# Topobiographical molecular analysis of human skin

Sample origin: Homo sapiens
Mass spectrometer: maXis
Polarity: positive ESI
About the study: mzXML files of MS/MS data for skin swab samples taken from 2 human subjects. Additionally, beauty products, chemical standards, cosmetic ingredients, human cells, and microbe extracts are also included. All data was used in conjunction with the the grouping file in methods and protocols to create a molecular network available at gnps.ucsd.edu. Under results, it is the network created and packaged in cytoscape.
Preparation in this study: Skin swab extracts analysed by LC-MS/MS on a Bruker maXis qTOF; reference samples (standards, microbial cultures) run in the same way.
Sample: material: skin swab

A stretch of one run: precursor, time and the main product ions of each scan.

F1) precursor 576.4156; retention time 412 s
m/z 105.065 | 22; 107.082 | 23; 125.066 | 27; 135.116 | 23; 137.092 | 24; 156.094 | 23; 163.068 | 36; 183.109 | 25; 184.211 | 24; 229.196 | 26; 230.115 | 31; 239.030 | 26; 240.157 | 23; 241.221 | 23; 242.204 | 30; 259.235 | 25; 261.108 | 23; 286.129 | 23; 296.694 | 24; 332.167 | 26; 337.107 | 62; 355.229 | 28; 372.263 | 34; 381.226 | 23; 395.368 | 136; 396.374 | 47; 399.256 | 25; 413.376 | 494; 414.380 | 142; 415.387 | 36; 426.176 | 23; 431.374 | 24; 472.282 | 23; 539.372 | 39; 557.415 | 33; 576.415 | 999.

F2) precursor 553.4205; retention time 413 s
m/z 105.067 | 111; 109.064 | 95; 109.102 | 87; 113.134 | 119; 123.079 | 91; 125.130 | 115; 129.091 | 91; 133.085 | 389; 177.113 | 305; 183.209 | 206; 184.210 | 87; 184.970 | 95; 221.144 | 155; 227.172 | 87; 239.079 | 87; 239.125 | 87; 243.148 | 107; 265.172 | 166; 279.160 | 91; 291.195 | 87; 316.294 | 91; 327.202 | 159; 337.113 | 95; 371.225 | 999; 372.231 | 278; 382.333 | 95; 414.264 | 107; 426.698 | 99; 430.126 | 95; 454.356 | 95; 503.364 | 91; 528.507 | 95; 537.362 | 91; 550.354 | 131; 551.345 | 190; 551.873 | 95.

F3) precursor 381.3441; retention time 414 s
m/z 95.082 | 161; 97.100 | 151; 105.069 | 215; 109.100 | 255; 115.056 | 144; 117.068 | 272; 121.101 | 148; 127.149 | 134; 131.084 | 158; 133.098 | 419; 143.084 | 144; 145.101 | 999; 146.104 | 161; 147.117 | 215; 159.115 | 506; 161.129 | 184; 171.120 | 158; 173.130 | 127; 187.146 | 235; 199.146 | 124; 207.213 | 181; 213.159 | 164; 215.177 | 174; 233.227 | 231; 235.239 | 181; 241.193 | 164; 242.197 | 205; 245.220 | 117; 247.246 | 191; 255.212 | 238; 261.258 | 225; 262.266 | 218; 269.221 | 121; 275.273 | 114; 279.233 | 127; 339.299 | 124.

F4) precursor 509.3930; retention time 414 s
m/z 95.087 | 86; 109.058 | 106; 122.071 | 98; 133.084 | 696; 138.100 | 111; 141.166 | 90; 143.090 | 98; 148.121 | 94; 177.110 | 520; 181.089 | 94; 183.208 | 237; 211.102 | 94; 221.017 | 98; 221.138 | 213; 227.241 | 123; 240.163 | 94; 245.233 | 94; 247.170 | 94; 263.001 | 98; 265.123 | 94; 271.262 | 102; 283.178 | 147; 313.244 | 90; 315.283 | 123; 327.198 | 999; 327.692 | 98; 328.206 | 119; 376.288 | 115; 421.343 | 98; 451.192 | 90; 453.116 | 111; 456.206 | 90; 460.300 | 94; 489.811 | 90; 506.334 | 111; 507.326 | 205.

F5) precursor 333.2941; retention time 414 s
m/z 105.032 | 454; 106.035 | 95; 107.072 | 56; 119.087 | 103; 133.086 | 206; 147.032 | 53; 149.060 | 999; 150.063 | 78; 151.096 | 353; 152.102 | 64; 153.106 | 61; 163.074 | 53; 179.040 | 56; 190.017 | 58; 196.086 | 78; 214.880 | 72; 218.159 | 53; 245.062 | 72; 245.196 | 56; 262.994 | 53; 319.314 | 111.

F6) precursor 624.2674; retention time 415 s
m/z 97.066 | 31; 105.033 | 308; 121.100 | 33; 142.115 | 32; 163.074 | 999; 164.078 | 181; 176.086 | 32; 195.106 | 30; 203.185 | 30; 205.054 | 30; 221.116 | 132; 273.157 | 30; 291.189 | 30; 293.214 | 41; 295.215 | 44; 303.063 | 32; 311.252 | 39; 337.107 | 155; 338.119 | 48; 369.131 | 135; 370.132 | 32; 374.251 | 30; 393.224 | 31; 412.772 | 30; 427.173 | 73; 427.361 | 58; 429.183 | 30; 435.320 | 36; 436.329 | 42; 437.339 | 41; 439.360 | 30; 444.263 | 32; 446.380 | 47; 591.424 | 31; 621.446 | 53; 622.356 | 32.

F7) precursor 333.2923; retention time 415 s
m/z 89.060 | 60; 105.033 | 278; 106.035 | 76; 119.085 | 63; 125.099 | 82; 127.151 | 70; 127.989 | 66; 133.086 | 145; 145.100 | 63; 149.060 | 999; 149.084 | 63; 150.063 | 313; 151.066 | 76; 151.097 | 563; 151.969 | 73; 152.093 | 79; 153.101 | 70; 183.209 | 60; 187.037 | 73; 187.126 | 66; 191.176 | 73; 219.960 | 70; 232.176 | 73; 234.150 | 70; 245.295 | 60; 275.201 | 63; 316.171 | 79.

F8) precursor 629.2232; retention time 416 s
m/z 91.051 | 158; 105.033 | 434; 119.082 | 237; 133.109 | 171; 141.088 | 158; 163.077 | 237; 164.077 | 585; 189.166 | 171; 203.182 | 158; 207.066 | 171; 207.137 | 283; 227.121 | 158; 261.109 | 999; 289.273 | 263; 295.230 | 164; 312.255 | 158; 323.216 | 158; 325.198 | 237; 337.101 | 368; 359.126 | 171; 369.294 | 184; 411.343 | 217; 427.357 | 256; 428.357 | 309; 429.371 | 171; 443.316 | 164; 445.366 | 296; 446.367 | 500; 447.380 | 237; 449.153 | 223; 463.368 | 158; 467.297 | 171; 596.423 | 230; 612.437 | 184; 615.469 | 158; 627.440 | 204.

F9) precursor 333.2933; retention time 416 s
m/z 89.057 | 78; 105.033 | 311; 105.075 | 100; 106.038 | 92; 113.130 | 78; 118.996 | 74; 133.085 | 237; 143.081 | 78; 149.058 | 999; 150.065 | 141; 151.095 | 951; 154.076 | 81; 154.104 | 89; 163.072 | 81; 183.977 | 85; 197.151 | 70; 239.175 | 100; 266.151 | 85; 277.197 | 100; 292.224 | 78; 313.066 | 52; 314.071 | 70; 331.203 | 81.

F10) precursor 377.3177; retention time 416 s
m/z 97.099 | 52; 107.070 | 116; 119.087 | 46; 131.084 | 52; 133.086 | 278; 151.096 | 153; 177.110 | 157; 178.108 | 46; 180.095 | 50; 183.208 | 46; 195.122 | 999; 196.125 | 146; 223.067 | 52; 227.208 | 55; 237.147 | 50; 264.066 | 50; 272.155 | 59; 281.246 | 46; 283.080 | 43; 311.258 | 48; 337.106 | 87; 337.295 | 52; 339.142 | 46; 359.183 | 52; 374.732 | 75; 375.317 | 41; 377.322 | 187.

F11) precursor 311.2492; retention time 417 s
m/z 93.071 | 489; 135.079 | 408; 153.125 | 408; 161.093 | 877; 165.165 | 408; 185.035 | 489; 195.174 | 387; 201.132 | 387; 211.168 | 469; 211.194 | 510; 213.080 | 428; 225.052 | 408; 229.202 | 408; 240.126 | 387; 244.151 | 428; 265.068 | 449; 289.153 | 469; 293.244 | 999; 293.281 | 326; 295.281 | 428; 296.242 | 408; 309.128 | 530; 309.171 | 530.

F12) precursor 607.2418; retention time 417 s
m/z 105.033 | 304; 105.933 | 42; 106.036 | 42; 123.121 | 40; 161.131 | 42; 163.075 | 999; 164.077 | 168; 168.996 | 39; 173.078 | 39; 177.114 | 39; 186.097 | 40; 187.118 | 44; 191.071 | 44; 197.118 | 39; 201.122 | 42; 207.097 | 39; 215.195 | 39; 221.116 | 87; 223.144 | 42; 227.182 | 39; 269.195 | 42; 343.218 | 40; 365.135 | 114; 366.138 | 42; 406.282 | 40; 409.342 | 57; 412.360 | 42; 419.331 | 60; 420.331 | 55; 427.359 | 47; 429.378 | 49; 589.407 | 94; 591.441 | 67; 593.432 | 54; 604.380 | 62; 604.490 | 40.

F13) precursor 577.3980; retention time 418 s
m/z 107.047 | 61; 111.119 | 24; 123.114 | 34; 124.118 | 37; 127.039 | 36; 135.114 | 24; 145.051 | 32; 145.101 | 42; 161.128 | 24; 173.094 | 37; 197.127 | 24; 201.166 | 25; 243.158 | 24; 285.169 | 40; 296.221 | 29; 301.151 | 32; 303.185 | 84; 337.096 | 59; 352.317 | 24; 365.134 | 50; 379.326 | 40; 383.325 | 27; 397.346 | 999; 398.348 | 271; 399.355 | 71; 415.357 | 103; 416.357 | 110; 441.289 | 36; 449.315 | 25; 454.344 | 31; 469.754 | 25; 470.284 | 27; 484.252 | 25; 513.380 | 40; 575.411 | 352; 575.488 | 30.

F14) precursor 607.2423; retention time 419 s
m/z 105.034 | 435; 106.037 | 95; 153.076 | 27; 163.075 | 999; 164.078 | 144; 186.102 | 30; 187.110 | 30; 207.064 | 27; 209.165 | 29; 221.118 | 71; 222.121 | 26; 223.124 | 27; 265.116 | 26; 269.241 | 30; 271.094 | 34; 293.138 | 26; 303.215 | 30; 365.132 | 45; 366.136 | 37; 369.144 | 41; 380.302 | 30; 382.203 | 26; 383.130 | 31; 389.319 | 26; 400.182 | 27; 413.293 | 27; 418.097 | 32; 419.327 | 30; 427.175 | 49; 437.359 | 26; 447.374 | 29; 451.315 | 27; 542.428 | 31; 605.273 | 31; 605.360 | 57; 605.435 | 39.

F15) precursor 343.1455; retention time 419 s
m/z 104.904 | 47; 105.034 | 472; 106.036 | 47; 113.058 | 37; 135.121 | 43; 149.134 | 43; 151.146 | 49; 157.055 | 52; 163.074 | 999; 164.078 | 295; 177.109 | 39; 191.146 | 39; 209.162 | 45; 218.145 | 43; 224.141 | 51; 250.831 | 47; 251.233 | 43; 252.266 | 43; 266.261 | 41; 274.084 | 39; 293.282 | 41; 299.343 | 43; 301.149 | 45; 303.183 | 41; 307.255 | 39; 310.245 | 49; 311.293 | 64; 322.159 | 41; 322.687 | 49; 323.234 | 39; 323.313 | 39; 324.359 | 45; 327.275 | 39; 336.172 | 41; 341.210 | 39; 341.307 | 56.

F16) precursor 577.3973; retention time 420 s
m/z 86.097 | 72; 92.992 | 83; 107.084 | 60; 121.100 | 106; 129.067 | 66; 163.079 | 63; 167.081 | 69; 213.051 | 74; 223.165 | 66; 229.139 | 69; 233.080 | 72; 235.127 | 63; 259.242 | 63; 261.107 | 117; 267.162 | 72; 271.149 | 72; 275.184 | 69; 279.196 | 72; 285.173 | 157; 295.185 | 74; 303.180 | 83; 304.188 | 63; 315.181 | 69; 327.106 | 83; 331.229 | 66; 337.097 | 140; 341.306 | 66; 397.343 | 999; 398.347 | 206; 401.352 | 69; 407.305 | 63; 415.114 | 80; 495.365 | 149; 574.391 | 94; 575.338 | 77; 575.411 | 887.

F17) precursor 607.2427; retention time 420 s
m/z 98.882 | 41; 105.033 | 279; 106.036 | 90; 135.116 | 34; 149.022 | 52; 155.095 | 37; 159.119 | 35; 163.075 | 999; 164.076 | 75; 175.144 | 48; 183.113 | 34; 191.102 | 32; 199.151 | 37; 207.069 | 41; 215.144 | 59; 215.180 | 32; 217.165 | 32; 221.117 | 193; 222.116 | 37; 229.136 | 40; 245.217 | 35; 261.114 | 44; 268.164 | 41; 275.270 | 34; 359.164 | 34; 363.263 | 34; 393.351 | 55; 419.334 | 41; 427.177 | 72; 427.240 | 45; 445.366 | 185; 446.372 | 44; 543.447 | 44; 589.311 | 51; 593.425 | 41; 605.387 | 51.

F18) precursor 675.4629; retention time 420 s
m/z 135.081 | 52; 137.136 | 48; 147.109 | 48; 159.117 | 77; 163.072 | 77; 178.113 | 46; 181.116 | 46; 184.073 | 67; 197.098 | 48; 219.131 | 50; 227.124 | 50; 247.139 | 59; 257.156 | 52; 275.178 | 48; 285.232 | 48; 301.200 | 50; 311.249 | 57; 315.213 | 48; 327.189 | 50; 337.104 | 442; 339.087 | 50; 343.152 | 61; 349.241 | 67; 365.134 | 999; 366.065 | 46; 376.177 | 48; 453.251 | 50; 622.438 | 48; 655.429 | 59; 658.461 | 67; 661.913 | 50; 671.446 | 48; 671.523 | 55; 672.375 | 65; 673.395 | 57; 673.451 | 57.

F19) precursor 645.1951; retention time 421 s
m/z 109.102 | 313; 133.102 | 242; 138.093 | 222; 149.095 | 232; 155.003 | 232; 177.110 | 242; 197.129 | 242; 199.124 | 273; 211.067 | 232; 217.156 | 242; 226.070 | 242; 231.117 | 313; 265.130 | 232; 267.274 | 222; 281.170 | 242; 294.138 | 232; 353.007 | 242; 365.134 | 999; 366.134 | 747; 376.111 | 242; 436.329 | 252; 438.270 | 252; 457.332 | 343; 475.342 | 323; 589.900 | 232; 622.930 | 232; 624.437 | 484; 625.429 | 605; 626.244 | 273; 627.447 | 444; 631.479 | 242; 633.374 | 232; 642.442 | 545; 643.378 | 394; 643.420 | 313; 643.457 | 313.

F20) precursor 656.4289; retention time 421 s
m/z 119.082 | 144; 124.080 | 101; 135.116 | 140; 159.117 | 94; 189.163 | 94; 207.207 | 94; 215.142 | 94; 215.177 | 94; 223.138 | 113; 277.177 | 148; 293.170 | 94; 302.070 | 105; 311.291 | 113; 317.168 | 152; 330.234 | 94; 333.194 | 98; 337.106 | 148; 339.182 | 98; 351.161 | 101; 365.133 | 858; 366.137 | 230; 383.013 | 101; 387.235 | 117; 443.103 | 121; 453.331 | 273; 498.243 | 101; 499.375 | 98; 528.406 | 98; 591.272 | 98; 641.438 | 183; 642.428 | 222; 644.949 | 98; 648.367 | 101; 653.459 | 999; 653.961 | 843; 654.456 | 343.

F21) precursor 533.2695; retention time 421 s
m/z 98.975 | 57; 121.058 | 51; 123.119 | 48; 136.119 | 57; 189.079 | 51; 221.061 | 51; 225.150 | 48; 271.159 | 48; 275.201 | 81; 282.101 | 79; 286.102 | 57; 310.182 | 55; 386.109 | 48; 405.136 | 233; 406.141 | 51; 415.061 | 55; 419.146 | 136; 420.150 | 227; 421.163 | 77; 431.339 | 53; 433.153 | 999; 434.155 | 455; 435.154 | 108; 436.171 | 55; 437.119 | 119; 447.171 | 183; 448.171 | 106; 451.492 | 48; 461.183 | 79; 475.196 | 75; 477.219 | 169; 482.984 | 62; 489.216 | 55; 492.323 | 68; 507.203 | 51; 531.379 | 304.

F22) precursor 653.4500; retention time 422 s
m/z 105.075 | 49; 161.090 | 44; 171.104 | 39; 178.118 | 39; 186.086 | 40; 191.181 | 40; 197.132 | 45; 219.206 | 39; 239.233 | 39; 241.128 | 42; 251.197 | 39; 263.235 | 72; 287.128 | 44; 311.256 | 79; 313.280 | 62; 329.718 | 54; 337.103 | 999; 338.107 | 192; 339.107 | 57; 341.213 | 44; 348.186 | 40; 352.753 | 39; 355.285 | 45; 365.020 | 45; 365.134 | 143; 367.137 | 52; 381.125 | 39; 404.229 | 40; 413.366 | 39; 421.331 | 39; 589.866 | 44; 615.612 | 49; 622.929 | 47; 631.958 | 44; 645.828 | 40; 651.416 | 101.

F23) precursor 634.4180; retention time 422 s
m/z 124.085 | 77; 133.084 | 355; 139.127 | 77; 143.117 | 77; 177.111 | 176; 261.107 | 176; 262.115 | 80; 283.180 | 80; 289.160 | 112; 332.214 | 77; 333.186 | 128; 337.104 | 890; 338.106 | 301; 339.259 | 86; 340.248 | 83; 351.215 | 80; 374.305 | 77; 395.362 | 166; 410.133 | 96; 411.132 | 112; 443.348 | 99; 481.269 | 86; 575.569 | 96; 579.410 | 122; 622.938 | 125; 623.449 | 96; 625.427 | 115; 627.971 | 96; 630.245 | 83; 630.458 | 109; 631.243 | 477; 631.444 | 999; 631.950 | 663; 632.237 | 291; 632.452 | 359.

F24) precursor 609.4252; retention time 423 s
m/z 98.975 | 64; 102.065 | 118; 105.033 | 194; 117.090 | 64; 133.085 | 234; 145.096 | 116; 149.059 | 80; 163.074 | 999; 164.079 | 215; 167.102 | 90; 177.109 | 144; 210.115 | 69; 213.167 | 90; 215.178 | 83; 221.116 | 324; 267.151 | 88; 332.195 | 64; 352.219 | 73; 369.132 | 187; 393.189 | 64; 395.365 | 679; 396.368 | 270; 411.359 | 161; 412.360 | 104; 427.173 | 118; 447.382 | 76; 494.712 | 64; 509.803 | 64; 526.422 | 137; 527.440 | 111; 531.387 | 469; 600.920 | 154; 601.923 | 99; 603.403 | 71; 606.354 | 78; 607.243 | 85.

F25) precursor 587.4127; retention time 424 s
m/z 123.117 | 123; 124.079 | 154; 133.083 | 271; 141.123 | 123; 159.097 | 123; 210.187 | 123; 236.993 | 149; 286.717 | 133; 301.138 | 205; 311.254 | 389; 320.231 | 118; 332.297 | 123; 411.358 | 174; 420.229 | 118; 461.213 | 143; 467.872 | 118; 480.797 | 133; 481.295 | 195; 484.296 | 118; 487.350 | 179; 507.285 | 118; 525.285 | 174; 563.267 | 128; 578.907 | 999; 579.411 | 558; 579.918 | 277; 580.449 | 128; 581.895 | 205; 582.400 | 118; 584.468 | 138; 585.388 | 174.

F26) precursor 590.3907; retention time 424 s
m/z 105.071 | 161; 124.080 | 168; 127.046 | 103; 131.070 | 77; 133.086 | 261; 177.112 | 200; 193.124 | 84; 210.109 | 90; 211.132 | 84; 251.146 | 81; 259.126 | 77; 311.247 | 116; 319.184 | 84; 320.188 | 151; 331.196 | 77; 333.312 | 77; 337.102 | 203; 360.736 | 90; 363.248 | 77; 371.786 | 97; 411.356 | 119; 412.362 | 151; 521.237 | 97; 573.410 | 93; 578.918 | 180; 579.408 | 255; 579.912 | 122; 581.382 | 139; 587.423 | 999; 587.923 | 838; 588.420 | 326.

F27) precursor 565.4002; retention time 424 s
m/z 102.067 | 407; 131.076 | 264; 133.085 | 587; 145.090 | 137; 156.186 | 143; 177.114 | 180; 193.130 | 137; 221.154 | 201; 266.173 | 137; 283.170 | 137; 289.158 | 280; 333.194 | 196; 339.739 | 153; 375.198 | 211; 377.212 | 164; 393.810 | 137; 413.285 | 137; 413.321 | 196; 531.367 | 143; 549.363 | 143; 556.897 | 999; 557.399 | 761; 557.899 | 349; 558.393 | 137; 559.373 | 322; 559.878 | 285; 562.381 | 143; 563.391 | 365.

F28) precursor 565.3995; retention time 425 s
m/z 113.058 | 71; 124.079 | 83; 131.071 | 98; 133.086 | 280; 139.109 | 74; 146.090 | 89; 149.129 | 74; 155.095 | 83; 177.091 | 107; 177.119 | 134; 210.124 | 71; 265.162 | 71; 284.175 | 83; 365.124 | 101; 378.211 | 83; 394.300 | 77; 427.778 | 71; 499.970 | 95; 509.745 | 71; 545.372 | 77; 556.839 | 80; 556.898 | 999; 557.402 | 166; 557.891 | 166; 559.324 | 80; 559.886 | 193; 562.353 | 113; 562.446 | 71; 563.340 | 116; 563.376 | 83.

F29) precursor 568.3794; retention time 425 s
m/z 123.059 | 67; 133.083 | 90; 146.093 | 60; 161.119 | 65; 168.108 | 60; 177.111 | 205; 221.136 | 78; 255.138 | 58; 269.244 | 62; 283.746 | 58; 311.231 | 58; 330.733 | 69; 333.185 | 81; 339.713 | 60; 353.215 | 65; 383.286 | 65; 436.777 | 60; 473.302 | 62; 481.260 | 65; 481.295 | 74; 527.397 | 69; 556.896 | 388; 557.400 | 168; 559.376 | 381; 559.875 | 185; 560.378 | 81; 560.875 | 88; 565.409 | 819; 565.794 | 72; 565.910 | 999; 566.409 | 252.

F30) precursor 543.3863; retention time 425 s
m/z 102.066 | 82; 109.099 | 115; 124.081 | 168; 133.085 | 454; 135.100 | 82; 155.100 | 97; 177.113 | 200; 200.085 | 80; 239.024 | 82; 246.945 | 88; 279.100 | 88; 311.262 | 85; 329.302 | 97; 331.178 | 85; 333.189 | 115; 337.104 | 91; 349.776 | 121; 377.230 | 91; 505.362 | 85; 507.384 | 94; 523.404 | 112; 526.397 | 88; 527.368 | 100; 534.882 | 999; 535.385 | 728; 535.882 | 283; 537.363 | 197; 537.871 | 227; 538.369 | 127; 541.440 | 91.
